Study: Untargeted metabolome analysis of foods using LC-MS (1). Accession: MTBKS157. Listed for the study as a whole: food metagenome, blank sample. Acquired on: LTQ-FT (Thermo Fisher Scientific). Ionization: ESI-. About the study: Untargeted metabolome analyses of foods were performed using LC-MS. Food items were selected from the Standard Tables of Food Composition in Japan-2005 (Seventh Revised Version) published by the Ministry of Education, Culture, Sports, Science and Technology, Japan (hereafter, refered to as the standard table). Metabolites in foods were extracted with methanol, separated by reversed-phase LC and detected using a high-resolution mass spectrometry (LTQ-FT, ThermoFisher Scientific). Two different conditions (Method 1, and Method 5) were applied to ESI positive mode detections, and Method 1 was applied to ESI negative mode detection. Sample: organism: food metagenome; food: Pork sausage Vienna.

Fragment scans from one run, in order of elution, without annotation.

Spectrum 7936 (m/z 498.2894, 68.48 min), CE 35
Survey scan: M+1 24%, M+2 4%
{"mz_array": [481.4487,480.4595,466.1542,462.3143,460.1439,415.8301,414.4709,398.3736,372.3394,371.4260,355.3571], "intensity_array": [5,20,5,25,9,9,14,3,4,4,100]}

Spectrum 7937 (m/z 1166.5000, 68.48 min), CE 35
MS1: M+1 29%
{"mz_array": [1107.4080,1006.0117,906.0649,583.2097,582.2625,581.1225,538.3381,537.2651,493.0818], "intensity_array": [3,100,4,31,59,35,5,6,3]}

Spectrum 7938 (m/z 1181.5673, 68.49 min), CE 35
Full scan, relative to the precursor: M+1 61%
{"mz_array": [1168.0481,1035.6606,578.1574], "intensity_array": [100,34,32]}

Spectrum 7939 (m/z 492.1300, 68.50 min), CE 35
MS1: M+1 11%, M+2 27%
{"mz_array": [474.2870,456.2152,455.2357,454.1926], "intensity_array": [3,100,26,39]}

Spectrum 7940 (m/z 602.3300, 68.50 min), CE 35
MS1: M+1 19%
{"mz_array": [438.3035,422.3931,421.3060,420.3834,419.2050,318.2505,317.1785,316.0880,315.0789,286.2835,285.3105,284.3414,283.3205,243.0873,242.0572,241.0910,225.1759,223.9519,223.0132], "intensity_array": [3,7,65,36,20,3,38,26,31,6,86,85,100,26,17,44,3,3,3]}

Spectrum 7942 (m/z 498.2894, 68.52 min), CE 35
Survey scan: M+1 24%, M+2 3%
{"mz_array": [496.3445,483.3767,481.2908,480.3404,463.3630,462.3527,434.5221,432.3424,416.3820,414.2883,402.2935,388.1809,385.4763,373.3488,372.4276,371.4035,355.2978,353.3648,325.3038], "intensity_array": [11,4,6,22,4,10,5,4,5,30,4,4,3,7,7,5,100,3,16]}

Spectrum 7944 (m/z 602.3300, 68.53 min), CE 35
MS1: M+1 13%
{"mz_array": [422.5184,421.2709,420.2924,419.3585,318.1382,317.1534,316.1342,315.0587,285.3285,284.3386,283.3424,243.0537,241.9775,241.0161,225.0649,224.1698,223.1506], "intensity_array": [10,69,41,20,4,32,25,35,81,100,94,18,19,38,3,6,5]}

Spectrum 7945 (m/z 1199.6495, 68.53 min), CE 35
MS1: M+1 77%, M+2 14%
{"mz_array": [1161.6121,1062.2729,825.2656,498.5029], "intensity_array": [100,70,93,81]}

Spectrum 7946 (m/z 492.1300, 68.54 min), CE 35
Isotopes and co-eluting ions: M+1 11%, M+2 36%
{"mz_array": [456.2292,455.2711,454.2329], "intensity_array": [100,12,41]}

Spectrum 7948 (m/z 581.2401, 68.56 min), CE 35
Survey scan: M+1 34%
{"mz_array": [537.2436,493.4049,285.2421,239.1566], "intensity_array": [100,3,15,6]}

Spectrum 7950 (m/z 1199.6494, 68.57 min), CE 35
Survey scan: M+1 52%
{"mz_array": [1180.9236,1136.2632,1102.8434,1063.2852,1016.3763,989.3497,939.7465,566.0453,498.6007], "intensity_array": [92,35,27,83,100,37,38,35,15]}

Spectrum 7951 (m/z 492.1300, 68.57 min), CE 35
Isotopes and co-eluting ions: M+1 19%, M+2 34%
{"mz_array": [456.2300,455.3582,454.2266], "intensity_array": [100,12,41]}

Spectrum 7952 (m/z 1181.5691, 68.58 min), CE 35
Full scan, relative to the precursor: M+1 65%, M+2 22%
{"mz_array": [1059.6866,1035.6606,1006.0227,964.4042,858.6313,847.2972,756.9285,657.2775], "intensity_array": [19,27,28,19,35,13,100,43]}

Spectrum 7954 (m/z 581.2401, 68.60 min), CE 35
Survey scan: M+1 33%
{"mz_array": [537.2521,493.3601,285.2213,239.1421], "intensity_array": [100,3,19,8]}

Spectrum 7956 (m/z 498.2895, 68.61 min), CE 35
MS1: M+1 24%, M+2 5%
{"mz_array": [481.4706,480.3741,463.2915,416.4767,415.4371,414.4267,402.3983,372.3323,371.3252,356.3353,355.3016,353.4025,325.3942], "intensity_array": [6,12,7,14,7,22,6,7,6,32,100,7,4]}

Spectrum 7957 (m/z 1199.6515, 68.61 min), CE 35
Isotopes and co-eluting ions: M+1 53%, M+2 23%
{"mz_array": [1163.4264,1136.7930,1103.2629,1080.2185,895.2019,883.1154,852.3405,823.1864,599.6595,390.2129], "intensity_array": [16,36,41,12,57,100,36,38,46,16]}

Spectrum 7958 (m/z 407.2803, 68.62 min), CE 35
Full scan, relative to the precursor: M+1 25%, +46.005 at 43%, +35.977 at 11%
{"mz_array": [389.3839,371.3369,353.3102,345.3485,344.3638,343.3260,341.3486,325.3626,289.3262], "intensity_array": [15,12,19,91,4,100,5,12,26]}

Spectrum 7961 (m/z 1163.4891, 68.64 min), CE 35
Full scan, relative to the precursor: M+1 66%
{"mz_array": [1144.6970,1109.0251,1102.0133,1075.7742,961.3142,895.7135,581.2209], "intensity_array": [13,41,7,9,5,6,100]}

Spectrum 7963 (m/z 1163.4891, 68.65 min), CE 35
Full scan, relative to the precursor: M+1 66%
{"mz_array": [1120.3771,582.2271,581.1569,538.4233,537.1626,493.3818], "intensity_array": [9,5,100,3,29,4]}

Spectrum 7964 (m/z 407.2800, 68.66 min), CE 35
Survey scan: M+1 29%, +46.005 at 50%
{"mz_array": [389.4043,387.2661,371.3372,362.9580,353.3021,343.2754,341.3550,325.3847,289.3601,251.2646], "intensity_array": [13,3,14,5,21,100,7,14,25,8]}

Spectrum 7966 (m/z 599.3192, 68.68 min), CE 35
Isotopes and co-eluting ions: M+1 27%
{"mz_array": [421.3508,420.3277,317.1977,316.0916,315.1192,285.2907,284.3036,283.3094,242.0699,241.0088], "intensity_array": [7,50,4,17,34,11,100,54,12,41]}

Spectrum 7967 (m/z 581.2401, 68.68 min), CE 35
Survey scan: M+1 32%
{"mz_array": [538.2968,537.2403,285.1821,239.1747], "intensity_array": [34,100,15,6]}

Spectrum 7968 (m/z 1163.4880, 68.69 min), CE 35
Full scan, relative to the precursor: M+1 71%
{"mz_array": [1163.5054,1141.0472,1120.4463,1119.2141,982.3390,981.7119,878.4331,848.8422,734.4836,695.1717,596.7681,581.6124,537.1589,342.0366], "intensity_array": [28,15,36,13,8,41,10,31,30,31,64,100,46,6]}

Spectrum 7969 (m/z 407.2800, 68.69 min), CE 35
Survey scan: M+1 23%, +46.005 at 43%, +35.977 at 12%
{"mz_array": [389.3056,371.3069,362.9390,353.4238,346.3458,343.2839,341.3098,327.3422,325.3097,289.2914], "intensity_array": [9,12,5,23,3,100,5,15,9,22]}

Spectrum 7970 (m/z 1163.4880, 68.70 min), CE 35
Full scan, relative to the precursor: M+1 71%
{"mz_array": [805.4164,581.1910,537.2415,493.2961,406.2096], "intensity_array": [6,100,35,7,4]}

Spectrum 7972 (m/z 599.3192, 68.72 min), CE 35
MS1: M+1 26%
{"mz_array": [419.3754,315.0599,283.3182,241.0730,223.0676], "intensity_array": [37,34,100,33,3]}

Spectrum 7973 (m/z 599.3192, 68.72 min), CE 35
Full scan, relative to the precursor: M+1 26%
{"mz_array": [421.3477,420.3278,419.3009,317.0689,316.1346,315.0922,285.3439,284.3080,283.2762,242.0493,241.0802,223.0535], "intensity_array": [7,55,15,4,25,37,10,100,54,14,38,3]}

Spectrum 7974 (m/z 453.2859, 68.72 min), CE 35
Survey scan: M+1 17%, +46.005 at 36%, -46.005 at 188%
{"mz_array": [439.2961,407.3512,200.8925], "intensity_array": [7,100,14]}

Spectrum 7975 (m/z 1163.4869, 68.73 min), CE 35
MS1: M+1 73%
{"mz_array": [1145.9961,979.7029,958.0819,581.3597], "intensity_array": [25,27,23,100]}

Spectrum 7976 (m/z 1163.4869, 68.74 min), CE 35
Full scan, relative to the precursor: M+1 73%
{"mz_array": [1128.5952,1064.7693,1063.1353,983.3491,715.2671,581.2853], "intensity_array": [94,39,18,32,47,100]}

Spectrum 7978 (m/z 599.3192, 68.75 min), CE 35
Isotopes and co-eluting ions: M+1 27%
{"mz_array": [419.2826,315.1355,283.2859,241.0209,223.1125], "intensity_array": [41,33,100,27,3]}

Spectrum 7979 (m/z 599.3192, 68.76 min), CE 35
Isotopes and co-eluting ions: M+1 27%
{"mz_array": [421.3926,420.2929,419.2716,317.1519,316.1257,315.0778,284.3019,283.2973,243.1106,242.0100,241.0443,223.0479], "intensity_array": [6,56,19,6,18,39,100,58,4,11,28,3]}

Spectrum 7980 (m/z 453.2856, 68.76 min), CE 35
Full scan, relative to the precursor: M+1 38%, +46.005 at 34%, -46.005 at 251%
{"mz_array": [439.2942,435.2844,417.0699,407.3417,200.8920], "intensity_array": [8,4,5,100,12]}

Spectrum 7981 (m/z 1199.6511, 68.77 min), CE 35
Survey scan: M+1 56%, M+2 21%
{"mz_array": [1169.2327,1060.5880,778.7355,599.2344], "intensity_array": [100,41,27,22]}

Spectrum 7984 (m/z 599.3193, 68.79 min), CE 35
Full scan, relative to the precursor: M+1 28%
{"mz_array": [419.3427,315.0604,283.2880,241.0216], "intensity_array": [43,32,100,33]}

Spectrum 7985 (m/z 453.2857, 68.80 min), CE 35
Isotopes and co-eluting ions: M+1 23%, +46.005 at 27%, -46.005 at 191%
{"mz_array": [407.3232,216.0033,200.9043], "intensity_array": [100,3,12]}

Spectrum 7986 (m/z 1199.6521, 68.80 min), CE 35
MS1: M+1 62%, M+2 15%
{"mz_array": [1138.2837,1030.3810,946.7761,938.4697,768.4047], "intensity_array": [18,69,19,100,15]}

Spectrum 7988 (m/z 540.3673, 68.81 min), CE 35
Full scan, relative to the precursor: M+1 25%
{"mz_array": [480.4382], "intensity_array": [100]}

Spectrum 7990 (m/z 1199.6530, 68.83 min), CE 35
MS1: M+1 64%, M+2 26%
{"mz_array": [1158.1989,1144.0280,1011.4644,597.0947], "intensity_array": [19,87,32,100]}

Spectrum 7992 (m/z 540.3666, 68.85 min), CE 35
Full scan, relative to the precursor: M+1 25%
{"mz_array": [480.4199], "intensity_array": [100]}

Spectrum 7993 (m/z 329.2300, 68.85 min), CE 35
{"mz_array": [314.2152,311.2281,309.2349,293.2798,291.3160,285.1880,275.2338,227.2223,211.1619,201.1046,199.1795,171.1909,169.1595], "intensity_array": [5,100,10,29,8,8,11,3,4,16,8,26,4]}

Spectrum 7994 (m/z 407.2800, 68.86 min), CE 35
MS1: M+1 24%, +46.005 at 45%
{"mz_array": [394.0546,390.3261,389.3922,372.3410,371.2726,370.3996,365.3175,364.1883,363.2923,362.0365,354.3693,347.3152,346.3617,345.3772,344.3725,343.3795,342.2760,328.3604,327.3860,325.0820,290.2688,289.2953,252.2661,251.0760], "intensity_array": [25,27,17,30,19,3,4,7,10,8,26,5,90,75,100,86,4,14,12,12,29,20,11,8]}

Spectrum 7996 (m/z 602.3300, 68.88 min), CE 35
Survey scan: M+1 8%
{"mz_array": [422.3958,421.3941,420.4423,419.3057,318.2014,317.1720,316.1446,315.0816,286.3533,285.2726,284.3071,283.3185,243.0837,242.0177,241.0014,223.1504], "intensity_array": [10,37,39,21,4,37,23,31,8,77,88,100,31,25,37,7]}

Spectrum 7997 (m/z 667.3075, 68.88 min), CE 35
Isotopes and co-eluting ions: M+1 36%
{"mz_array": [621.0438,599.3975], "intensity_array": [4,100]}

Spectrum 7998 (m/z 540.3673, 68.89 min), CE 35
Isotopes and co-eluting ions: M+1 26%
{"mz_array": [480.5145], "intensity_array": [100]}

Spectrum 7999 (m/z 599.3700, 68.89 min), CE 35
{"mz_array": [419.2688,315.0812,283.2891,241.0689,222.9613], "intensity_array": [38,29,100,24,4]}

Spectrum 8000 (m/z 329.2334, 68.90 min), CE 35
{"mz_array": [314.2814,311.2945,309.2926,293.3218,285.2194,275.2520,229.1431,227.1351,211.0760,201.0328,199.1469,197.1323,180.9828,171.0584], "intensity_array": [7,100,7,22,8,10,6,4,5,22,6,4,6,29]}

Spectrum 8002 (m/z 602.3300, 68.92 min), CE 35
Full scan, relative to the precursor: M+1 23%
{"mz_array": [422.3761,421.2476,420.2753,419.3259,317.1403,316.1631,315.1851,286.3078,285.2882,284.3002,283.3547,243.0984,241.9794,241.0046,223.0699], "intensity_array": [5,54,28,18,42,37,30,11,77,84,100,24,18,36,5]}

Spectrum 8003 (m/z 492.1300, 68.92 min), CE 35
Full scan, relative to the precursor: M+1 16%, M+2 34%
{"mz_array": [456.2895,455.2272,454.2036], "intensity_array": [100,24,43]}

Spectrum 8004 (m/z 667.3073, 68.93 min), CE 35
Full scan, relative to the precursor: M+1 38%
{"mz_array": [599.3818], "intensity_array": [100]}

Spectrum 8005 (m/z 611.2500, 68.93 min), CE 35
{"mz_array": [592.9691,575.3005,568.4961,567.2537,536.0521,523.3782,476.2829,437.7051,432.2801,431.4510,386.2559,343.1893,331.1117,287.1274,279.1030,267.1969,255.2678,243.2492,215.2345], "intensity_array": [8,7,4,100,5,8,9,4,10,4,15,5,41,18,10,8,6,10,4]}
